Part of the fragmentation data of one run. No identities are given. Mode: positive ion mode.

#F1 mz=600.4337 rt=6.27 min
81.0232:43 115.1083:100 117.0849:54 173.1499:98 175.1243:34 185.1289:52 214.1575:40 231.2002:42 243.1740:45 413.3806:32

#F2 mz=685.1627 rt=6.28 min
108.0816:64 117.0839:55 175.1291:80 193.7689:48 233.1704:100 325.8849:53 337.1031:46 380.2470:51 447.2885:51 683.4987:58

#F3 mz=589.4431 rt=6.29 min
99.0754:9 108.0829:8 115.1066:30 117.0862:100 173.1512:38 175.1297:48 176.1338:17 233.1740:26 291.2168:15 558.0172:10

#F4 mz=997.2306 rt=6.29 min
117.0851:100 166.1244:56 175.1277:73 204.1496:44 224.1673:42 233.1723:69 291.2170:65 337.1129:43 349.2586:63 378.2831:46

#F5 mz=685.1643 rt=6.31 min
99.0772:37 115.0685:37 117.0856:73 137.1026:33 166.1241:43 175.1292:100 203.0916:41 291.2107:31 305.8741:35 680.4622:29

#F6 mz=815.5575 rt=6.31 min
175.1310:6 244.1616:10 291.2081:7 337.1098:6 811.6312:11 812.5697:8 813.5441:9 813.6051:8 813.6460:22 815.5622:100

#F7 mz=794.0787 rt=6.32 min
101.0905:42 108.0795:58 117.0866:79 137.1029:35 166.1250:36 175.1297:88 204.1503:38 233.1743:100 262.1940:51 291.2101:29

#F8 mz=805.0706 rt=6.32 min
117.0887:50 175.1306:58 186.1213:73 215.1409:100 244.1619:73 273.1864:88 302.2078:65 447.2929:63 505.3392:65 795.5403:53

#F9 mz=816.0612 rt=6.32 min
117.0870:8 173.1498:5 389.2741:5 563.3708:4 652.5994:4 813.0833:9 813.5480:5 813.6325:11 814.5575:39 816.0613:100

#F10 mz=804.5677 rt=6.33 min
117.0873:46 157.1197:52 175.1306:64 186.1219:52 244.1640:100 273.1841:57 302.2068:48 389.2538:53 447.2934:73 563.3750:44

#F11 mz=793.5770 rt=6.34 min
108.0804:61 115.0704:42 117.0856:92 137.1044:37 166.1247:45 175.1300:93 204.1521:61 233.1741:100 262.1953:64 291.2144:44

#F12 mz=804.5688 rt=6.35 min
117.0867:80 175.1293:53 186.1214:100 215.1427:74 244.1635:73 273.1863:57 302.2073:65 447.2934:44 621.4178:40 679.4598:40

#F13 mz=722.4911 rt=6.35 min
439.2028:10 495.2642:21 551.3250:27 552.3300:9 607.3900:43 608.3942:19 663.4540:100 664.4565:42 665.4642:9 685.4322:15

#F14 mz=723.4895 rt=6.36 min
439.2031:10 495.2653:24 551.3282:32 552.3293:9 607.3909:44 608.3956:14 663.4534:100 664.4576:41 665.4638:10 685.4366:15

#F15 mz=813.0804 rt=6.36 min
117.0858:35 145.1171:32 175.1279:34 371.2386:34 389.2606:37 503.3235:33 505.3372:30 563.3814:40 621.4100:33 813.0794:100

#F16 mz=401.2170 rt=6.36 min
163.0746:37 347.9824:9 352.6791:100 353.1818:14 353.6714:29 354.1762:12 357.9919:12 378.0006:27 378.9943:9 399.3052:64

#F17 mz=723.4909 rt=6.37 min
439.2032:8 495.2666:21 551.3287:28 552.3331:8 607.3915:36 608.3953:14 663.4537:100 664.4576:43 665.4574:14 685.4359:18

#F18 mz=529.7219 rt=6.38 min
108.0800:100 115.0681:19 117.0878:59 137.1019:25 157.1219:15 175.1296:37 233.1749:24 299.2558:15 510.4789:15 527.4367:13

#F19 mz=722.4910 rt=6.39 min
439.2017:7 495.2654:17 551.3277:20 552.3328:6 607.3904:30 608.3920:14 663.4533:100 664.4574:47 665.4578:10 685.4348:9

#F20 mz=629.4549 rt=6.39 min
81.0252:47 115.1073:100 117.0883:42 173.1521:33 185.1302:33 214.1545:40 231.1945:24 233.1741:29 411.3583:31 627.4795:29

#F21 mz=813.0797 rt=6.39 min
117.0846:24 166.1229:28 175.1308:55 244.1651:36 273.1860:41 389.2453:24 447.2867:48 505.3273:24 679.4608:27 813.0822:100

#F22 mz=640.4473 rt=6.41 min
175.1314:4 283.2695:3 325.1980:5 337.1000:4 411.3632:8 597.5500:3 637.4651:5 638.4465:4 638.5433:4 640.4459:100

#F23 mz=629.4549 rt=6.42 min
81.0259:22 115.1058:56 117.0835:24 173.1503:100 175.1297:22 185.1320:44 214.1544:79 231.1976:46 243.1791:33 272.1961:24

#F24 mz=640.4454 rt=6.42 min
87.0809:2 108.0797:2 115.1078:2 213.1290:2 325.1608:2 325.1943:5 337.1013:5 637.4789:2 637.9536:5 640.4468:100

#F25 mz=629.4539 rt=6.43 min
81.0254:42 101.0902:16 115.1082:59 117.0868:34 173.1519:76 185.1314:49 214.1536:100 231.1957:37 243.1754:62 627.4822:19

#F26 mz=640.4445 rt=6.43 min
137.0976:3 173.1543:3 185.1317:3 243.1687:2 273.1899:3 325.1960:6 326.1969:3 337.1013:7 637.9702:2 640.4462:100

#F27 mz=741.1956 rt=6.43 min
117.0845:46 299.0611:100 355.0665:52 359.0265:28 415.0348:28 429.0909:44 430.0927:24 503.1032:61 504.1063:29 737.5886:26

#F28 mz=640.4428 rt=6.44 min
115.1069:6 233.1693:2 325.1959:8 337.1032:6 487.4278:2 637.4976:2 637.9651:4 638.4705:7 638.5244:2 640.4437:100

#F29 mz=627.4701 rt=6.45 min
81.0233:11 115.1070:21 117.0853:10 173.1507:33 185.1329:10 214.1521:29 243.1722:13 429.2786:12 624.0316:100 625.0334:18

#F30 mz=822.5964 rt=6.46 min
108.0791:24 115.0697:18 115.1078:42 117.0858:100 157.1183:19 166.1245:37 173.1482:40 175.1313:56 233.1751:90 291.2128:29

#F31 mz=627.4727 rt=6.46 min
173.1517:14 175.1303:6 214.1500:10 231.1956:9 243.1761:11 311.2206:6 623.0287:7 624.0320:100 625.0323:13 627.4720:5

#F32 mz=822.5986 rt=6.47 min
115.0710:39 117.0865:76 137.1025:39 173.1505:65 175.1304:95 204.1527:58 233.1749:100 262.1913:44 291.2167:65 349.2617:32

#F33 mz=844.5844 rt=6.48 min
175.1296:3 447.2966:3 680.4665:5 841.0229:4 841.1256:7 841.6182:9 841.9207:4 842.1022:7 842.6116:7 844.5822:100

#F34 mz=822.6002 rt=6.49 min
99.0742:28 101.0905:27 108.0807:35 117.0862:58 137.1027:40 166.1262:27 175.1290:91 233.1715:100 262.1948:35 291.2169:42

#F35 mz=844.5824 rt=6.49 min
115.0699:2 117.0880:3 273.1808:4 291.2206:3 622.4219:3 841.5975:5 841.6637:2 842.0943:9 842.6007:8 844.5812:100

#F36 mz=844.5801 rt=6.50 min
186.1229:2 215.1514:2 505.3355:3 840.6801:3 841.5820:3 841.6680:2 842.0982:5 842.6068:6 843.0490:2 844.5802:100

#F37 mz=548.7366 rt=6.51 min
87.0388:27 99.0768:20 101.0853:22 108.0803:100 115.0710:41 117.0858:86 146.1085:22 166.1265:25 175.1314:42 337.1033:29

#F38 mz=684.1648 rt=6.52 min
99.0739:25 108.0808:50 115.0718:26 117.0861:85 157.1184:22 166.1254:43 175.1285:100 233.1719:66 365.1322:29 366.1405:72

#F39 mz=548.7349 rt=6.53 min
87.0376:13 99.0767:20 108.0820:74 115.0711:16 117.0858:100 137.1040:61 166.1220:22 175.1302:73 204.1516:16 233.1715:45

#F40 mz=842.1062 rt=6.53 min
117.0872:69 157.1020:41 175.1306:53 186.1219:34 233.1703:44 499.3352:36 679.4609:47 737.5097:35 839.6560:100 842.1050:98

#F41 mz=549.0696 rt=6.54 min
99.0748:30 108.0802:60 115.0698:32 117.0850:100 118.0899:15 137.1034:39 157.1196:16 166.1239:27 175.1288:60 233.1749:31

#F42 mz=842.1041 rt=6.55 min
99.0746:31 157.1180:19 186.1217:28 447.3006:52 621.4220:26 679.4601:24 737.4966:19 795.5270:20 839.6638:100 842.1019:87

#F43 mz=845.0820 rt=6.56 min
117.0874:2 233.1709:2 244.1651:2 505.3360:2 841.6033:2 841.6653:2 842.1003:10 842.6121:9 843.1069:6 845.0835:100

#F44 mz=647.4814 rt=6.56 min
115.1065:8 117.0863:11 173.1463:6 175.1309:12 233.1689:4 337.1040:100 338.1080:10 645.4686:5

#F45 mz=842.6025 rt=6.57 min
117.0888:21 175.1310:20 244.1667:23 621.4195:53 679.4638:27 839.6614:100 840.6220:23 840.6617:41 841.0955:22 842.6084:62

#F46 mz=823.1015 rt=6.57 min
108.0807:31 115.0703:36 117.0854:56 137.1025:50 166.1244:39 175.1305:100 204.1521:56 233.1727:78 262.1972:34 291.2167:39

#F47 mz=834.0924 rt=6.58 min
175.1298:100 186.1222:90 215.1408:74 244.1632:86 273.1856:97 302.2069:50 389.2503:74 447.2945:76 621.4195:59 737.4976:50

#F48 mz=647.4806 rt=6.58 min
99.0762:5 115.1069:13 117.0865:23 173.1483:6 175.1308:12 233.1692:9 337.1028:100 338.1091:13

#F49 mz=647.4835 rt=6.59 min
108.0804:5 115.1079:21 117.0867:20 173.1471:11 175.1292:32 233.1726:6 291.2139:5 337.1029:100 338.1053:9

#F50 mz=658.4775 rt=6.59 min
115.1071:59 117.0864:54 173.1513:100 175.1331:28 185.1258:25 214.1530:52 231.1948:24 233.1733:13 243.1662:19 272.2040:20

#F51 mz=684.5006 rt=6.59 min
87.0380:47 99.0770:33 108.0803:100 115.0718:30 117.0868:98 166.1239:37 175.1300:62 233.1732:51 366.1364:37 367.1479:31

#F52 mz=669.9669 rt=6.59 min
108.0791:7 115.1092:6 117.0854:11 137.1072:9 173.1505:6 215.1441:7 243.1804:7 667.5002:9 667.5459:31 669.9651:100

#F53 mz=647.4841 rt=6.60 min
115.0700:5 115.1065:23 117.0870:36 173.1520:18 174.1529:5 175.1316:17 233.1723:18 291.2169:6 337.1045:100 338.1069:11

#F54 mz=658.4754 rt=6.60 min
81.0242:38 115.1077:46 117.0877:36 173.1510:100 175.1287:34 185.1325:29 214.1532:80 215.1575:21 231.1982:29 243.1741:58

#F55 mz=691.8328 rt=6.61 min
87.0383:36 108.0812:51 115.0712:56 117.0867:100 137.1036:50 166.1215:38 175.1338:49 195.1447:34 206.1427:30 233.1714:36

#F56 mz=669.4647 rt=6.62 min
108.0782:4 115.1070:5 175.1318:8 224.1679:5 235.1557:3 365.1312:8 666.9911:5 667.4907:7 667.5475:13 669.4637:100

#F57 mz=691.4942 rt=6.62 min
99.0752:42 108.0816:84 115.0723:45 117.0872:100 137.1038:70 166.1255:52 175.1298:68 195.1450:48 215.1444:68 233.1738:55

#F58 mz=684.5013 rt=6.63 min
99.0753:17 108.0812:64 115.0717:18 117.0873:100 137.1034:33 166.1244:32 175.1304:91 195.1453:28 233.1727:42 291.2093:16

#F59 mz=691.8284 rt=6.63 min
87.0374:26 108.0826:33 115.0723:26 117.0861:70 137.1021:38 157.1200:30 166.1236:42 175.1307:100 233.1722:62 291.2162:31

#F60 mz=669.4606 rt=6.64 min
81.0653:5 99.0719:6 157.1207:6 175.1299:11 235.1549:6 365.1320:9 666.9894:18 667.4005:7 667.5526:25 669.4646:100

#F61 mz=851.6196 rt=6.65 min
117.0855:82 137.1033:42 157.1214:37 159.1346:29 166.1250:51 175.1284:100 195.1448:27 233.1739:98 262.1954:55 291.2156:31

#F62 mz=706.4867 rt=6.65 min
87.0383:8 108.0804:8 117.0865:26 137.1016:7 157.1181:10 175.1323:21 365.1348:100 366.1387:18 447.2881:9 706.4799:67

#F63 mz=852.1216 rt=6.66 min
101.0906:34 108.0799:29 115.0719:37 117.0859:94 137.1025:51 175.1296:70 204.1532:68 233.1731:73 262.1961:30 291.2151:100

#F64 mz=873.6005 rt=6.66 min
99.0732:5 157.1188:4 175.1324:4 505.3377:4 563.3786:4 870.6074:7 871.1152:11 871.5903:5 871.6368:9 873.6017:100

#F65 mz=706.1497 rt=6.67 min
99.0755:7 108.0802:10 117.0871:19 166.1243:12 195.1445:9 233.1735:9 283.2617:7 365.1364:100 366.1375:20 706.1428:44

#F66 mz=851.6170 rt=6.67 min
108.0811:40 115.0709:61 117.0860:47 137.1020:42 166.1228:46 175.1295:100 204.1528:42 233.1726:98 262.1962:47 291.2144:52

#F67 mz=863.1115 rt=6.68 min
117.0863:67 186.1210:100 215.1436:96 273.1863:68 389.2603:57 447.2940:74 621.4138:93 679.4570:67 737.5047:77 853.5856:56

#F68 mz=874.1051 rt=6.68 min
117.0806:3 186.1189:4 447.2965:2 621.4313:3 870.1158:3 871.1317:5 871.6246:9 872.1160:4 872.5901:24 874.1042:100

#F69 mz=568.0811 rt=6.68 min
108.0795:100 115.0681:17 117.0852:80 137.1041:25 157.1174:17 175.1323:49 233.1745:29 485.3744:17 486.3849:15 565.5474:26

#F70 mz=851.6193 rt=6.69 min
108.0815:32 115.0708:33 117.0864:65 157.1181:32 166.1247:32 175.1302:90 204.1509:34 233.1727:100 262.1926:38 291.2159:55

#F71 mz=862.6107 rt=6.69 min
117.0865:76 175.1291:79 186.1192:63 233.1722:63 244.1652:100 273.1857:87 302.2084:92 331.2249:65 505.3366:69 679.4652:60

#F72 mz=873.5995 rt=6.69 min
99.0759:2 175.1322:2 215.1424:2 561.3537:2 621.4119:2 738.5031:2 870.5930:2 871.1330:3 871.6270:6 873.5992:100

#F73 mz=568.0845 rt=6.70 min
87.0379:19 99.0767:21 108.0805:60 115.0705:23 117.0855:100 137.1014:31 157.1197:23 175.1293:29 233.1732:27 485.3848:18

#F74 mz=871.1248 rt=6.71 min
101.0877:23 175.1287:23 186.1207:44 273.1889:51 407.2925:20 505.3325:48 563.3909:24 679.4600:20 738.4981:23 871.1360:100

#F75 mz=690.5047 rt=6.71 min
108.0803:69 117.0859:79 166.1243:95 175.1302:100 186.1221:74 195.1471:56 215.1463:41 233.1725:92 273.1889:40 447.2924:43

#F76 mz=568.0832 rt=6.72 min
99.0737:15 108.0809:100 115.0719:15 117.0865:99 137.1028:26 166.1273:16 175.1302:44 233.1723:27 411.3626:43 485.3817:16

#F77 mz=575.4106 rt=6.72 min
108.0823:100 117.0872:52 175.1313:50 186.1222:41 195.1445:32 389.2596:29 411.3650:30 412.3669:91 505.3328:31 575.4096:34

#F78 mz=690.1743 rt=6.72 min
81.0236:34 108.0806:69 115.0705:38 117.0870:100 166.1239:56 175.1289:58 195.8007:35 215.1459:40 233.1712:77 447.2908:39

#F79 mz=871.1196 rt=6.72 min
117.0859:46 175.1273:27 186.1223:35 273.1834:31 447.3002:39 505.3380:40 621.4182:51 795.5438:29 863.6008:30 871.1240:100

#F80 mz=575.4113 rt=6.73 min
108.0797:100 117.0948:34 137.1027:69 175.1287:56 195.1446:66 215.1418:38 224.1691:40 233.1700:45 411.3655:39 412.3629:58

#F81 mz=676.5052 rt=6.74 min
115.1057:6 117.0869:15 175.1289:5 337.1044:43 338.1070:6 365.1357:100 366.1444:8

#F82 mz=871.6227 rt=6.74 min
157.0965:24 175.1290:22 186.1250:24 244.1663:25 389.2507:26 447.3010:27 505.3311:25 621.4204:34 679.4620:37 871.6196:100

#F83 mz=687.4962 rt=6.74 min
87.0381:22 99.0751:30 108.0806:52 115.0697:26 117.0862:100 137.1031:40 157.1184:23 175.1300:69 233.1724:37 291.2154:22

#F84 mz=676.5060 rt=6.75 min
115.1072:12 117.0860:14 173.1529:5 175.1313:19 337.1034:45 365.1349:100 366.1386:12

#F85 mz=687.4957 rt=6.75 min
99.0752:20 108.0819:43 115.0716:34 117.0861:100 137.1025:36 166.1243:34 175.1297:81 204.1511:18 233.1734:46 291.2152:22

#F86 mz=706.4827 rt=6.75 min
99.0734:10 108.0807:15 117.0855:23 137.1003:13 175.1302:18 233.1731:24 283.2620:24 365.1370:89 366.1380:17 706.4827:100

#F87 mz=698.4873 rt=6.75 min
117.0854:19 186.1258:24 215.1403:18 247.8296:34 248.1615:21 273.1852:21 409.2673:35 496.3365:19 496.8320:21 698.4858:100

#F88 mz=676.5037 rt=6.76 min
115.1071:10 117.0866:16 173.1500:17 175.1306:18 176.1340:5 233.1710:8 337.1063:32 338.1069:6 365.1353:100 366.1396:14

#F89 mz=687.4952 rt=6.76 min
99.0756:30 108.0806:79 115.0711:25 117.0860:94 137.1030:42 157.1194:36 166.1248:34 175.1304:100 233.1748:51 291.2148:30

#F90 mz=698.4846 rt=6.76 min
99.0756:14 157.1187:16 247.8277:17 267.1759:17 380.2473:20 389.2511:17 409.2704:16 467.3050:28 679.4496:17 698.4874:100

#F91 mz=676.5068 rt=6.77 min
115.1065:16 117.0861:27 173.1496:18 175.1294:15 233.1729:13 291.2171:6 337.1039:52 338.1017:5 365.1353:100 366.1377:15

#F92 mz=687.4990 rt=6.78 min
99.0753:34 108.0809:72 115.0704:25 117.0864:100 137.1022:31 157.1187:28 166.1270:36 175.1297:90 233.1729:54 291.2147:23

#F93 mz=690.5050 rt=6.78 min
99.0736:56 108.0813:50 115.0718:51 117.0859:84 137.1047:73 166.1266:70 175.1306:100 195.1439:49 215.1456:83 233.1734:68

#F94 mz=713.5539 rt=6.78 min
101.0903:13 117.0860:31 137.1068:13 186.1237:17 233.1794:14 621.4216:13 711.1364:21 711.5722:21 711.8040:15 713.5526:100

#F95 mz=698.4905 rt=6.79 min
157.1180:10 175.1272:11 186.1214:13 244.1668:12 267.1790:16 409.2623:14 438.2911:10 496.3283:12 679.4618:11 698.4830:100

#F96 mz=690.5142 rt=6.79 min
108.0811:88 117.0866:71 137.1035:68 157.1187:45 166.1238:65 173.1509:42 175.1303:100 195.1460:48 215.1476:46 233.1713:61

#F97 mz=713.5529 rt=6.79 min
117.0881:17 166.1245:15 175.1303:26 195.1482:9 233.1726:11 244.1655:12 563.3742:9 621.4198:10 711.5724:19 713.5535:100

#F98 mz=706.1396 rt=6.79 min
87.0390:12 101.0905:16 115.0713:14 117.0859:40 175.1279:25 233.1724:26 283.2635:33 365.1355:100 366.1338:21 706.1489:92

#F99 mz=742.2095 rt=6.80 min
99.0759:21 108.0816:42 115.0717:30 117.0864:100 137.1026:33 157.1178:20 166.1224:24 175.1293:83 204.1495:28 233.1730:61

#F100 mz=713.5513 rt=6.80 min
117.0868:22 173.1503:10 175.1318:10 195.1462:10 215.1585:8 621.4117:9 710.7972:13 711.4631:16 711.5701:27 713.5516:100

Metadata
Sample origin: Homo sapiens
Mass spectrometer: maXis
Study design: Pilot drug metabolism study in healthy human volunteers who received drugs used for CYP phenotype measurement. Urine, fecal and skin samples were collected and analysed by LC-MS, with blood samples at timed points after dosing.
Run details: clinical group: healthy; material: skin
Project: DrugMetabolism
Keywords: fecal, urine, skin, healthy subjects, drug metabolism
